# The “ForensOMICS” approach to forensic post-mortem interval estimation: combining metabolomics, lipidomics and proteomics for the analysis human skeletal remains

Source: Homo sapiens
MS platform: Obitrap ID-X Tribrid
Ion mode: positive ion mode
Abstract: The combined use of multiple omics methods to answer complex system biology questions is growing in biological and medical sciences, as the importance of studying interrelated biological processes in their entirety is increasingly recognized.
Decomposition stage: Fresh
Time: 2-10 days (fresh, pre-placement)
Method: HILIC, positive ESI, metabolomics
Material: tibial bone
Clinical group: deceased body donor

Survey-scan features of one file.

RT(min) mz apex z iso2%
6.26 261.0895 7.9e4 - -
6.28 258.1440 1.2e5 - -
6.29 155.0534 2.2e5 - -
6.29 213.1339 1.3e5 - -
6.30 564.3571 4.0e5 - -
6.30 777.5418 3.3e5 - -
6.30 599.3781 3.1e5 1 -
6.30 643.9059 2.9e5 - -
6.30 184.1438 2.5e5 - -
6.30 592.7524 2.0e5 - -
6.30 165.1017 2.0e5 - -
6.30 523.6684 2.0e5 - -
6.30 483.3755 1.9e5 - -
6.30 611.3860 1.8e5 - -
6.30 243.1444 1.6e5 - -
6.30 538.3435 1.6e5 - -
6.30 836.5865 1.5e5 - -
6.30 597.7493 1.3e5 3 -
6.30 554.0575 1.2e5 - -
6.30 568.3991 1.2e5 3 -
6.30 115.0861 1.0e5 - -
6.30 272.2072 1.0e5 - -
6.30 887.6070 9.6e4 - -
6.30 612.7591 9.6e4 - -
6.30 880.6125 9.4e4 - -
6.30 670.0868 9.1e4 - -
6.30 609.3856 9.0e4 - -
6.30 757.0335 8.6e4 - -
6.30 710.9482 7.2e4 - -
6.30 886.5501 6.7e4 - -
6.31 622.3944 6.4e4 - -
6.32 581.7008 2.4e5 - -
6.32 172.1326 2.2e5 - -
6.32 567.6943 1.4e5 - -
6.32 242.1127 8.6e4 - -
6.32 203.1384 8.3e4 - -
6.32 514.3883 6.8e4 - -
6.33 493.6490 2.6e5 - -
6.33 158.0555 2.1e5 - -
6.33 844.0819 1.2e5 - -
6.33 651.1197 9.5e4 - -
6.33 533.8407 7.6e4 - -
6.33 930.0748 7.2e4 - -
6.33 754.9737 7.0e4 - -
6.35 128.0814 1.5e5 - -
6.35 125.0705 1.4e5 - -
6.35 210.0115 1.1e5 - -
6.35 239.9802 8.8e4 - -
6.38 549.2651 1.8e5 1 -
6.38 129.1018 1.6e5 - -
6.38 413.2140 6.3e4 - -
6.38 583.3207 6.3e4 - -
6.39 437.2349 8.0e4 - -
6.39 201.1227 7.7e4 - -
6.40 412.2183 1.9e5 - -
6.40 434.2002 1.0e5 - -
6.40 371.2271 9.8e4 - -
6.40 134.1170 7.5e4 - -
6.40 102.1273 6.8e4 - -
6.41 709.4432 4.2e5 - -
6.41 513.3856 3.0e5 - -
6.41 621.8927 2.1e5 1 -
6.41 479.3082 1.6e5 - -
6.41 489.3132 1.5e5 - -
6.41 511.3258 1.5e5 - -
6.41 749.0361 1.2e5 - -
6.41 182.1281 9.1e4 - -
6.41 641.0707 8.0e4 - -
6.41 424.3625 7.6e4 - -
6.41 210.0841 7.6e4 - -
6.41 160.1074 6.8e4 - -
6.41 626.7295 6.5e4 - -
6.41 722.5077 6.3e4 - -
6.45 199.1183 1.2e5 - -
6.45 712.3283 1.0e5 1 -
6.46 354.1764 9.3e4 - -
6.46 214.1178 6.5e4 - -
6.47 552.6846 2.9e5 - -
6.47 493.9835 2.2e5 - -
6.47 311.1340 1.6e5 - -
6.47 655.4121 1.4e5 - -
6.47 445.2872 1.3e5 - -
6.47 798.4985 1.0e5 - -
6.47 644.4071 9.8e4 - -
6.47 226.1653 8.0e4 - -
6.47 160.1326 7.4e4 - -
6.47 512.4142 7.1e4 - -
6.47 423.7759 6.8e4 - -
6.49 173.4603 2.3e5 - -
6.49 328.1605 2.0e5 - -
6.49 350.1427 1.5e5 - -
6.49 143.0809 1.2e5 - -
6.49 251.1844 7.0e4 - -
6.49 420.1868 6.7e4 - -
6.50 137.0816 1.8e5 - -
6.50 640.7366 1.3e5 - -
6.50 187.1182 1.0e5 - -
6.50 254.1126 8.6e4 - -
6.50 445.7889 7.4e4 - -
6.50 929.5737 7.0e4 - -
6.50 373.2190 6.5e4 - -
6.51 134.0707 2.0e5 - -
6.53 553.0188 1.5e5 - -
6.53 515.2097 9.6e4 - -
6.54 522.9994 4.1e5 3 -
6.54 643.4042 3.7e5 - -
6.54 753.4693 3.6e5 2 -
6.54 104.1065 3.6e5 - -
6.54 731.4563 3.6e5 2 -
6.54 537.6748 3.2e5 - -
6.54 508.3242 3.1e5 3 -
6.54 687.9319 2.9e5 - -
6.54 709.9450 2.8e5 2 -
6.54 775.4823 2.8e5 2 -
6.54 567.3599 2.8e5 - -
6.54 797.4951 2.7e5 2 -
6.54 819.5081 2.7e5 2 -
6.54 478.9736 2.5e5 - -
6.54 596.7108 2.2e5 3 -
6.54 152.0924 2.2e5 - -
6.54 652.4094 2.2e5 1 -
6.54 599.8793 2.1e5 - -
6.54 841.5207 2.1e5 1 -
6.54 611.3860 2.1e5 - -
6.54 800.0566 2.1e5 - -
6.54 533.3390 2.1e5 - -
6.54 169.1077 1.8e5 - -
6.54 863.5341 1.7e5 - -
6.54 626.0614 1.6e5 3 -
6.54 433.2827 1.6e5 - -
6.54 885.5473 1.5e5 2 -
6.54 756.5317 1.4e5 - -
6.54 521.3340 1.3e5 - -
6.54 655.0775 1.3e5 - -
6.54 578.4119 1.2e5 - -
6.54 467.2998 1.2e5 2 -
6.54 822.0690 1.1e5 - -
6.54 440.2128 1.1e5 - -
6.54 192.1376 1.1e5 - -
6.54 665.7944 1.0e5 - -
6.54 771.0490 8.9e4 - -
6.54 126.0656 8.2e4 - -
6.54 152.0560 8.0e4 - -
6.54 908.0620 7.9e4 - -
6.54 708.5096 7.9e4 1 -
6.54 666.4658 7.1e4 - -
6.54 498.2661 7.1e4 - -
6.54 582.7043 7.0e4 - -
6.54 594.9450 6.9e4 - -
6.54 568.0285 6.5e4 - -
6.54 462.1949 6.2e4 - -
6.56 229.1538 3.3e5 1 -
6.57 106.0858 6.9e4 - -
6.57 655.7463 6.3e4 - -
6.60 344.2271 3.3e5 1 -
6.60 552.3502 3.1e5 - -
6.60 665.9190 3.0e5 2 -
6.60 538.0094 2.8e5 - -
6.60 567.0255 2.6e5 - -
6.60 577.3650 2.4e5 2 -
6.60 156.0761 2.3e5 - -
6.60 582.0352 2.2e5 - -
6.60 596.3762 2.2e5 - -
6.60 611.0513 2.1e5 - -
6.60 423.2742 1.7e5 - -
6.60 625.7269 1.4e5 - -
6.60 479.6424 1.4e5 - -
6.60 553.7232 1.3e5 - -
6.60 494.3178 1.3e5 - -
6.60 754.4722 1.2e5 - -
6.60 549.0604 1.2e5 - -
6.60 684.7621 1.2e5 - -
6.60 907.5606 1.1e5 - -
6.60 638.9709 1.0e5 - -
6.60 483.8769 1.0e5 - -
6.60 582.3697 1.0e5 - -
6.60 215.1494 9.3e4 - -
6.60 815.0746 8.3e4 - -
6.60 930.0754 8.1e4 - -
6.60 511.8274 7.4e4 - -
6.60 328.1964 7.2e4 - -
6.60 680.4759 7.0e4 - -
6.60 668.9816 6.6e4 - -
6.60 735.0216 6.6e4 - -
6.60 699.1036 6.6e4 - -
6.60 556.4404 6.6e4 - -
6.60 240.1797 6.5e4 - -
6.60 422.3831 6.3e4 - -
6.61 621.3910 3.0e5 - -
6.61 131.1618 1.5e5 - -
6.61 842.0225 1.5e5 - -
6.61 386.2029 1.4e5 - -
6.61 341.1811 1.4e5 - -
6.61 477.3086 1.2e5 - -
6.61 640.4018 1.2e5 - -
6.61 864.0357 1.2e5 2 -
6.61 464.2982 1.0e5 - -
6.61 228.1697 7.2e4 - -
6.61 142.0969 6.6e4 - -
6.61 342.1762 6.5e4 - -
6.64 464.6327 7.4e4 - -
6.64 254.0529 7.4e4 - -
6.65 134.1170 3.8e5 - -
6.65 128.0814 1.9e5 - -
6.67 261.1548 2.9e5 1 -
6.67 171.0758 1.5e5 - -
6.67 189.1227 1.0e5 - -
6.68 314.1812 2.9e5 - -
6.68 140.0813 1.6e5 - -
6.68 198.0867 1.3e5 - -
6.68 168.1125 1.2e5 - -
6.68 142.0494 1.1e5 - -
6.68 114.0545 8.9e4 - -
6.69 157.0966 8.4e4 - -
6.71 866.0948 9.3e4 - -
6.71 673.4943 6.4e4 - -
6.72 139.0973 2.1e5 - -
6.72 268.1282 6.5e4 - -
6.73 428.2129 2.1e5 - -
6.73 302.1812 8.6e4 - -
6.73 757.4180 8.2e4 - -
6.75 127.0973 2.5e5 - -
6.75 511.2496 7.2e4 - -
6.76 245.1599 2.3e5 - -
6.76 118.0970 2.0e5 - -
6.76 179.1172 1.5e5 - -
6.76 344.1444 1.4e5 - -
6.76 398.2027 1.4e5 - -
6.76 555.8531 1.2e5 - -
6.76 669.7525 1.0e5 - -
6.76 120.1014 8.6e4 - -
6.76 343.1604 8.6e4 - -
6.76 430.2635 7.7e4 - -
6.76 572.9313 6.5e4 - -
6.77 144.1014 9.5e4 - -
6.77 420.1848 8.3e4 - -
6.78 111.0661 7.0e4 - -
6.79 160.1075 2.6e5 - -
6.79 443.2601 6.3e4 - -
6.80 114.0657 3.7e5 - -
6.80 571.2467 1.4e5 1 -
6.80 734.3095 1.1e5 - -
6.80 611.7196 1.0e5 - -
6.80 126.0657 9.3e4 - -
6.80 156.1126 6.9e4 - -
6.80 272.2071 6.5e4 - -
6.81 172.1187 2.2e5 - -
6.81 201.1591 6.7e4 - -
6.82 151.0861 2.9e5 - -
6.82 515.2098 2.4e5 1 -
6.82 173.4612 2.3e5 - -
6.82 568.3986 8.3e4 - -
6.82 513.2684 7.0e4 - -
6.83 622.4389 6.8e4 - -
6.83 278.0684 6.5e4 - -
6.86 608.3832 2.8e5 - -
6.86 144.9816 2.4e5 - -
6.86 173.4605 2.2e5 - -
6.86 328.2320 2.0e5 - -
6.86 412.2183 1.7e5 - -
6.86 372.2588 1.6e5 - -
6.86 696.4356 1.5e5 - -
6.86 416.2848 1.5e5 - -
6.86 538.2856 1.4e5 - -
6.86 740.4617 1.4e5 - -
6.86 401.2613 1.3e5 - -
6.86 190.1431 1.2e5 - -
6.86 284.2059 1.1e5 - -
6.86 349.1825 1.1e5 - -
6.86 784.4878 1.0e5 - -
6.86 888.1085 1.0e5 - -
6.86 460.3109 9.4e4 - -
6.86 504.3366 9.3e4 - -
6.86 139.1225 9.0e4 - -
6.86 568.4771 7.9e4 - -
6.86 481.2605 7.9e4 - -
6.86 258.1915 7.7e4 - -
6.86 437.2349 7.3e4 - -
6.86 549.0606 7.3e4 - -
6.86 828.5137 6.8e4 - -
6.86 669.7531 6.8e4 - -
6.86 497.2346 6.8e4 - -
6.86 126.0909 6.7e4 - -
6.86 822.5705 6.7e4 - -
6.86 182.1282 6.7e4 - -
6.86 511.8283 6.5e4 - -
6.86 143.1174 6.3e4 - -
6.87 214.1543 2.2e5 - -
6.88 313.1496 1.2e5 - -
6.89 412.7827 1.1e5 - -
6.90 200.1023 8.7e4 - -
6.90 469.2395 6.3e4 - -
6.92 489.8052 2.1e5 - -
6.93 470.8104 3.3e5 1 -
6.93 512.8207 2.9e5 1 -
6.93 469.7990 2.2e5 - -
6.93 410.7872 2.2e5 - -
6.93 157.1078 2.0e5 - -
6.93 451.7888 1.4e5 - -
6.93 226.1178 1.1e5 - -
6.93 224.1385 9.0e4 - -
6.93 428.7974 8.8e4 - -
6.93 472.2740 7.9e4 - -
6.94 399.1979 1.2e5 - -
6.94 444.2557 7.8e4 - -
6.94 382.1716 6.8e4 - -
6.96 288.1656 2.0e5 - -
6.97 203.1019 2.2e5 - -
6.99 483.2550 1.3e5 - -
7.00 155.0809 1.1e5 - -
7.00 327.1652 8.2e4 - -
7.00 262.1640 6.7e4 - -
7.01 132.1126 2.1e5 - -
7.03 178.1431 3.1e5 - -
7.03 214.1291 9.1e4 - -
7.03 525.2652 8.6e4 1 -
7.03 495.2549 7.5e4 - -
7.04 146.1170 2.7e5 - -
7.05 170.1282 6.4e4 - -
7.06 427.8134 1.4e5 - -
7.06 312.1543 1.3e5 - -
7.06 454.2287 1.1e5 - -
7.06 144.0762 8.6e4 - -
7.06 352.1471 7.8e4 - -
7.06 375.2234 7.7e4 - -
7.06 311.1702 6.6e4 - -
7.10 126.0544 3.4e5 - -
7.10 171.1234 1.5e5 - -
7.11 127.0861 1.5e5 - -
7.11 583.3217 1.3e5 - -
7.11 329.2284 1.2e5 - -
7.11 607.0929 1.2e5 - -
7.11 494.3179 9.6e4 - -
7.11 226.1542 9.6e4 - -
7.11 440.2128 8.8e4 - -
7.11 536.4018 8.7e4 - -
7.11 568.7333 7.8e4 - -
7.11 567.6940 7.7e4 - -
7.11 783.5602 7.3e4 - -
7.11 924.1358 7.2e4 - -
7.11 636.4436 6.7e4 3 -
7.11 761.5455 6.5e4 2 -
7.11 540.4452 6.5e4 - -
7.11 837.0878 6.5e4 - -
7.11 336.1907 6.5e4 - -
7.11 815.0755 6.3e4 - -
7.13 217.1539 8.6e4 - -
7.15 134.1171 1.1e5 - -
7.15 383.1921 8.1e4 - -
7.15 637.1134 6.6e4 - -
7.15 156.1126 6.3e4 - -
7.16 369.1765 8.8e4 - -
7.16 659.3126 7.1e4 - -
7.18 521.7710 2.0e5 - -
7.19 173.1391 4.2e5 - -
7.21 283.1391 1.0e5 - -
7.21 327.1653 7.4e4 - -
7.21 515.2925 6.6e4 - -
7.22 425.2138 1.8e5 1 -
7.22 470.2349 7.1e4 - -
7.24 453.2087 7.0e4 - -
7.24 305.1561 6.5e4 - -
7.25 173.4609 1.3e5 - -
7.25 254.1065 1.2e5 - -
7.25 349.1826 7.8e4 - -
7.25 181.0251 7.6e4 - -
7.26 253.1080 1.9e5 2 -
7.28 713.3119 1.6e5 1 -
7.28 309.1160 7.4e4 - -
7.29 270.1075 1.4e5 - -
7.29 330.1648 9.9e4 - -
7.29 346.1825 8.6e4 - -
7.29 287.1341 8.3e4 - -
7.29 670.3500 7.1e4 - -
7.29 393.2091 6.8e4 - -
7.29 752.4682 6.6e4 - -
7.33 496.2503 8.2e4 - -
7.34 285.1547 1.1e5 - -
7.34 424.2182 1.1e5 - -
7.34 572.2306 6.3e4 - -
7.36 141.0765 2.7e5 - -
7.37 199.1434 1.7e5 - -
7.37 173.1026 9.1e4 - -
7.37 366.2016 7.2e4 - -
7.38 115.0861 3.7e5 1 -
7.38 441.2081 1.3e5 1 -
7.38 313.1495 1.2e5 - -
7.38 443.2239 9.5e4 - -
7.38 187.1070 8.0e4 - -
7.40 570.7109 2.9e5 1 -
7.40 184.9849 2.3e5 - -
7.40 306.8910 1.8e5 - -
7.40 143.9585 1.6e5 - -
7.40 139.9874 1.5e5 - -
7.40 427.8133 1.5e5 - -
7.40 587.7372 1.4e5 - -
7.40 186.9804 1.2e5 - -
7.40 173.4600 1.2e5 - -
7.40 140.9952 9.6e4 - -
7.40 687.6378 9.5e4 - -
